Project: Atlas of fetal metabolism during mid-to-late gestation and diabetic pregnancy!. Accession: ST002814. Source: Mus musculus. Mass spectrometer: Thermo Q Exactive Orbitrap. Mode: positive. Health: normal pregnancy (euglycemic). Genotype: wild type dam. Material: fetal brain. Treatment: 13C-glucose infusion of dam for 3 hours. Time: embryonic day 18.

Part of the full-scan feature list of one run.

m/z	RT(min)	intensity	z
576.6971	19.00	2.3e4	-
94.9402	19.00	2.1e4	-
738.6519	19.00	2.0e4	-
370.7517	19.00	1.9e4	-
160.8782	19.00	1.9e4	-
153.9570	19.00	1.9e4	-
540.7393	19.00	1.9e4	-
822.6352	19.00	1.8e4	-
678.6508	19.00	1.6e4	-
160.9239	19.00	1.5e4	-
216.9082	19.00	1.5e4	-
740.6509	19.00	1.3e4	1
798.5896	19.00	1.3e4	-
498.7233	19.00	1.2e4	-
598.6785	19.00	1.2e4	-
838.6082	19.00	1.2e4	-
611.6998	19.00	1.1e4	-
619.6867	19.00	1.0e4	-
682.6599	19.00	9.5e3	-
691.6778	19.00	9.4e3	-
436.7230	19.00	9.3e3	-
800.5873	19.00	9.2e3	-
649.6872	19.00	9.0e3	-
698.6336	19.00	9.0e3	-
652.6907	19.00	8.9e3	-
626.7221	19.00	8.9e3	-
878.5631	19.00	8.8e3	-
700.6642	19.00	8.7e3	-
260.8974	19.00	8.4e3	-
139.9772	19.00	8.0e3	-
514.6970	19.00	7.7e3	-
568.7090	19.00	7.0e3	-
750.6418	19.00	6.8e3	-
784.6128	19.00	6.8e3	-
592.7215	19.00	6.7e3	-
721.6448	19.00	6.0e3	-
176.8665	19.06	2.9e4	-
760.6344	19.06	2.8e4	1
421.1709	19.06	2.2e4	-
400.7658	19.06	1.6e4	-
776.6081	19.06	1.4e4	-
94.9330	19.06	1.4e4	-
273.0719	19.06	1.3e4	-
824.6337	19.06	1.3e4	-
842.6115	19.06	1.0e4	-
752.6457	19.06	1.0e4	-
250.0632	19.06	9.7e3	-
650.6863	19.06	9.7e3	-
112.9310	19.06	9.7e3	-
198.8975	19.06	9.6e3	-
668.6640	19.06	9.3e3	-
960.5460	19.06	9.2e3	-
876.5644	19.06	8.2e3	-
962.5437	19.06	7.9e3	-
614.6520	19.06	6.1e3	-
676.6523	19.11	2.6e4	-
157.9788	19.11	1.5e4	-
618.6875	19.11	1.0e4	-
669.6642	19.11	9.0e3	-
350.0049	19.11	6.9e3	-
630.6766	19.11	6.8e3	-
600.7083	19.11	5.9e3	-
331.0002	19.11	5.4e3	-
288.1941	19.11	4.9e3	-
212.1149	19.17	1.2e4	-
212.0701	19.17	1.2e4	-
680.6520	19.17	8.2e3	-
769.6202	19.17	5.7e3	-
250.0361	19.23	9.4e3	-
252.0540	19.23	6.6e3	-
342.1680	19.23	5.7e3	-
212.1770	19.29	1.9e4	-
250.0388	19.29	9.9e3	-
610.7007	19.29	9.3e3	-
212.1370	19.41	9.9e3	-
198.0060	19.41	6.1e3	-
118.0999	19.41	5.7e3	-
211.1684	19.41	5.5e3	-
111.1166	19.41	5.0e3	-
456.7193	19.46	6.6e3	-
250.0055	19.46	6.3e3	-
418.7537	19.52	1.3e4	-
376.8005	19.52	6.8e3	-
280.8427	19.52	5.7e3	-
198.1115	19.52	5.6e3	-
151.0858	19.52	4.6e3	-
336.8086	19.58	2.2e4	-
332.7869	19.58	1.3e4	-
351.1295	19.58	8.5e3	-
402.7800	19.58	7.2e3	-
374.7736	19.58	6.9e3	-
201.1226	19.58	6.0e3	-
250.8060	19.58	5.8e3	-
235.9018	19.58	5.8e3	-
188.0910	19.58	5.5e3	-
370.2315	19.58	5.3e3	-
129.0654	19.58	5.0e3	-
118.0815	19.58	4.3e3	-
254.8636	19.63	3.1e4	-
290.8305	19.63	2.0e4	-
372.7759	19.63	1.5e4	-
454.7221	19.63	1.2e4	-
520.6915	19.63	1.1e4	-
292.8285	19.63	8.4e3	-
536.6662	19.63	7.2e3	-
228.8842	19.63	6.4e3	-
252.8397	19.63	5.9e3	-
101.0709	19.63	5.3e3	-
156.9800	19.63	5.3e3	-
522.6897	19.63	5.1e3	-
221.0729	19.63	4.9e3	-
174.9166	19.63	4.8e3	-
334.7858	19.63	4.6e3	-
234.8639	19.69	2.6e4	-
236.8622	19.69	1.2e4	-
212.8508	19.69	1.1e4	-
169.0851	19.69	6.1e3	-
256.8615	19.69	5.7e3	-
201.1585	19.69	5.1e3	-
147.1678	19.69	4.8e3	-
250.8420	19.74	2.6e4	-
212.1739	19.74	2.4e4	-
320.8349	19.74	1.6e4	-
332.8400	19.74	1.3e4	-
438.7477	19.74	1.2e4	-
387.9609	19.74	7.8e3	-
440.7447	19.74	6.8e3	-
294.8844	19.74	5.9e3	-
240.1696	19.74	4.6e3	-
152.9194	19.80	3.2e4	-
356.8018	19.80	1.6e4	-
174.8951	19.80	1.3e4	-
212.1163	19.80	1.1e4	-
422.7733	19.80	1.1e4	-
504.7173	19.80	7.0e3	-
358.7996	19.80	6.4e3	-
187.1318	19.80	6.0e3	-
342.8256	19.80	5.7e3	-
118.0903	19.80	4.6e3	-
218.8905	19.86	4.2e4	-
194.8760	19.86	2.7e4	-
274.8568	19.86	2.4e4	-
212.1310	19.86	2.2e4	-
238.8899	19.86	2.2e4	-
316.8135	19.86	1.5e4	-
250.8955	19.86	1.3e4	-
196.8773	19.86	1.2e4	-
220.8886	19.86	1.2e4	-
410.8172	19.86	1.1e4	-
316.8664	19.86	9.1e3	-
276.8547	19.86	8.7e3	-
372.8615	19.86	8.7e3	-
154.9172	19.86	8.5e3	-
212.9108	19.86	7.3e3	-
328.8723	19.86	7.2e3	-
282.8793	19.86	6.4e3	-
277.1977	19.86	5.3e3	-
516.8401	19.86	5.1e3	-
266.8641	19.91	2.8e4	-
328.8638	19.91	1.4e4	-
394.8439	19.91	1.3e4	-
211.9562	19.91	1.3e4	-
300.8397	19.91	1.2e4	-
200.9344	19.91	1.1e4	-
244.9239	19.91	8.4e3	-
228.0056	19.91	8.1e3	-
371.9871	19.91	7.6e3	-
406.7990	19.91	6.5e3	-
99.0553	19.91	4.7e3	-
209.0679	19.97	7.0e4	1
142.0258	19.97	2.7e4	-
156.9447	19.97	2.4e4	-
234.8688	19.97	2.0e4	-
258.8829	19.97	1.9e4	-
222.9160	19.97	1.5e4	-
278.9108	19.97	9.0e3	-
212.9399	19.97	8.6e3	-
454.8102	19.97	7.4e3	-
266.9057	19.97	6.0e3	-
350.8458	19.97	5.4e3	-
215.9686	19.97	5.2e3	-
196.9371	19.97	4.9e3	-
255.2304	19.97	4.4e3	-
184.9191	20.03	5.7e4	-
202.9170	20.03	3.9e4	1
136.9456	20.03	2.7e4	-
178.9021	20.03	2.1e4	-
272.0314	20.03	2.0e4	-
289.9324	20.03	1.7e4	-
242.9090	20.03	1.7e4	-
312.8983	20.03	1.5e4	-
250.8902	20.03	1.5e4	-
234.9215	20.03	1.3e4	-
356.8878	20.03	1.3e4	-
158.9212	20.03	1.2e4	-
219.9284	20.03	1.1e4	-
235.9557	20.03	1.1e4	-
290.9164	20.03	1.0e4	-
212.0522	20.03	1.0e4	-
180.9032	20.03	9.3e3	-
434.8647	20.03	9.0e3	-
212.1343	20.03	9.0e3	-
356.0134	20.03	6.9e3	-
367.9092	20.03	6.2e3	-
312.0237	20.03	6.2e3	-
182.9481	20.03	6.0e3	-
218.0413	20.03	5.7e3	-
211.8476	20.03	5.3e3	-
193.1426	20.03	5.1e3	-
313.9321	20.03	4.8e3	-
214.9343	20.03	4.8e3	-
226.1788	20.03	4.4e3	-
378.8712	20.09	1.1e4	-
284.8656	20.09	9.1e3	-
308.8803	20.09	7.3e3	-
312.8899	20.09	6.2e3	-
400.8795	20.09	5.1e3	-
228.9089	20.09	4.4e3	-
218.8946	20.15	2.5e4	-
438.8368	20.15	7.8e3	-
175.1181	20.15	6.1e3	-
212.0590	20.21	4.6e4	-
390.8750	20.21	7.9e3	-
154.9895	20.21	4.8e3	-
112.0504	20.21	4.4e3	-
206.9427	20.32	1.2e4	-
422.8616	20.32	8.4e3	-
166.1429	20.32	4.1e3	-
145.0181	20.38	2.2e4	-
212.1177	20.38	1.8e4	-
162.0698	20.38	1.2e4	-
216.1222	20.38	6.0e3	-
288.1940	20.38	4.6e3	-
116.1067	20.38	4.5e3	-
101.0596	20.38	4.4e3	-
334.8719	20.38	4.1e3	-
144.0423	20.44	6.4e3	-
113.0595	20.44	5.9e3	-
250.9319	20.44	5.5e3	-
264.9322	20.44	5.3e3	-
187.1068	20.44	4.9e3	-
212.0710	20.50	1.3e4	-
184.9604	20.50	8.7e3	-
274.9578	20.50	8.0e3	-
292.9064	20.50	7.1e3	-
168.9452	20.55	4.8e4	-
140.9708	20.55	3.3e4	-
234.9166	20.55	1.0e4	-
406.8852	20.55	8.2e3	-
81.0172	20.55	4.5e3	-
299.2564	20.55	4.4e3	-
221.0730	20.55	4.3e3	-
221.0223	20.55	4.1e3	-
161.0953	20.55	3.9e3	-
218.9475	20.61	2.5e4	-
340.9138	20.61	2.0e4	-
278.9264	20.61	6.7e3	-
270.1795	20.61	5.2e3	-
236.1113	20.61	4.8e3	-
142.9474	20.68	2.3e4	-
212.1770	20.68	2.0e4	-
362.8957	20.68	1.2e4	-
280.9822	20.68	5.3e3	-
212.1279	20.73	5.6e4	1
164.9292	20.73	1.5e4	-
180.9632	20.73	7.3e3	-
106.9714	20.73	5.4e3	-
181.1214	20.73	4.7e3	-
127.0749	20.73	4.3e3	-
224.9401	20.73	3.9e3	-
212.1043	20.79	4.5e4	-
174.1481	20.79	6.0e3	-
239.1477	20.79	5.8e3	-
268.8919	20.85	1.2e4	-
240.0468	20.85	5.9e3	-
358.8860	20.85	5.4e3	-
296.9162	20.85	5.1e3	-
216.1585	20.85	4.8e3	-
331.0003	20.85	4.2e3	-
219.9817	20.90	3.8e4	-
195.9819	20.90	3.6e4	-
296.9243	20.90	2.8e4	-
198.9608	20.90	1.1e4	-
223.9531	20.90	7.3e3	-
220.1765	20.90	6.2e3	-
155.0694	20.90	4.4e3	-
297.9584	20.96	2.8e4	-
191.0266	20.96	4.6e3	-
200.9498	21.02	5.8e3	-
198.0158	21.02	5.1e3	-
119.0852	21.02	4.5e3	-
122.0961	21.02	3.9e3	-
300.9216	21.08	1.3e4	-
359.9200	21.08	1.1e4	-
220.9240	21.08	4.6e3	-
198.0000	21.14	3.6e4	-
274.9424	21.14	2.0e4	-
437.8962	21.14	7.1e3	-
258.9271	21.14	6.6e3	-
423.1807	21.14	6.5e3	-
306.9268	21.14	6.3e3	-
118.0496	21.14	4.7e3	-
112.0503	21.14	4.7e3	-
99.0553	21.14	4.5e3	-
212.0738	21.19	2.4e4	-
233.9664	21.19	1.7e4	-
298.9201	21.19	5.9e3	-
196.9659	21.25	1.4e4	-
275.9766	21.25	4.8e3	-
116.1067	21.25	4.4e3	-
180.0020	21.31	9.4e3	-
212.0498	21.31	8.9e3	-
277.9720	21.31	5.4e3	-
124.0034	21.36	7.1e3	-
260.9418	21.36	4.6e3	-
338.8926	21.36	4.4e3	-
161.0494	21.36	4.1e3	-
212.0617	21.43	6.1e4	-
120.0232	21.43	1.6e4	-
262.9368	21.43	8.8e3	-
165.0698	21.43	7.4e3	-
241.0845	21.43	5.5e3	-
206.1015	21.43	5.5e3	-
124.0433	21.43	4.6e3	-
201.9720	21.48	5.5e3	-
255.2306	21.48	3.8e3	-
250.9928	21.54	3.3e4	-
211.8483	21.54	5.8e3	-
335.9050	21.54	4.9e3	-
352.9352	21.54	4.4e3	-
216.1948	21.54	4.0e3	-
119.0392	21.60	1.3e5	-
274.9923	21.60	2.6e4	-
212.1390	21.60	1.1e4	-
228.9496	21.60	1.0e4	-
203.0055	21.60	9.4e3	-
82.0140	21.60	7.0e3	-
538.8361	21.60	5.8e3	-
116.0016	21.60	5.7e3	-
223.0493	21.60	5.6e3	-
223.9788	21.60	5.4e3	-
113.0707	21.60	5.2e3	-
213.1315	21.60	5.2e3	-
212.1149	21.65	2.0e4	-
125.0375	21.65	1.4e4	-
168.0430	21.65	1.3e4	-
199.9790	21.65	9.7e3	-
174.0125	21.65	8.8e3	-
321.9108	21.65	7.2e3	-
218.9832	21.65	6.0e3	-
254.0622	21.65	5.4e3	-
176.1272	21.65	4.5e3	-
267.9750	21.65	4.5e3	-
96.0236	21.65	4.0e3	-
212.0636	21.71	2.6e4	-
199.9950	21.71	2.5e4	-
124.0407	21.71	1.3e4	-
325.9587	21.71	8.4e3	-
102.0129	21.71	8.2e3	-
312.9986	21.71	7.1e3	-
129.1269	21.71	5.2e3	-
161.9980	21.71	5.0e3	-
371.3134	21.71	4.9e3	-
152.0698	21.71	4.0e3	-
227.0615	21.71	3.8e3	-
178.9678	21.77	1.6e4	-
259.9613	21.77	6.9e3	-
354.0335	21.77	5.7e3	-
212.0712	21.82	1.9e4	-
294.0235	21.82	7.4e3	-
360.9003	21.82	6.8e3	-
217.9487	21.82	6.4e3	-
437.9226	21.82	6.1e3	-
217.0059	21.82	5.7e3	-
81.0172	21.82	5.2e3	-
205.1174	21.82	4.8e3	-
284.1951	21.82	3.9e3	-
76.0396	21.82	3.8e3	-
142.0049	21.88	2.7e4	-
180.0435	21.88	2.7e4	-
269.0030	21.88	1.6e4	-
216.0469	21.88	1.1e4	-
450.0080	21.88	8.5e3	-
384.9032	21.88	7.2e3	-
281.9689	21.88	7.2e3	-
88.0579	21.88	5.6e3	-
197.0160	21.94	7.9e4	-
174.0001	21.94	3.0e4	-
155.9894	21.94	7.1e3	-
159.0069	21.94	6.7e3	-
220.1764	21.94	5.6e3	-
415.9138	21.94	4.7e3	-
99.0553	21.94	4.7e3	-
263.9592	21.94	4.6e3	-
199.0134	21.94	4.4e3	-
273.9585	21.99	6.0e4	-
222.9452	21.99	8.6e3	-
183.0971	21.99	5.1e3	-
352.9695	21.99	5.0e3	-
342.2003	21.99	4.5e3	-
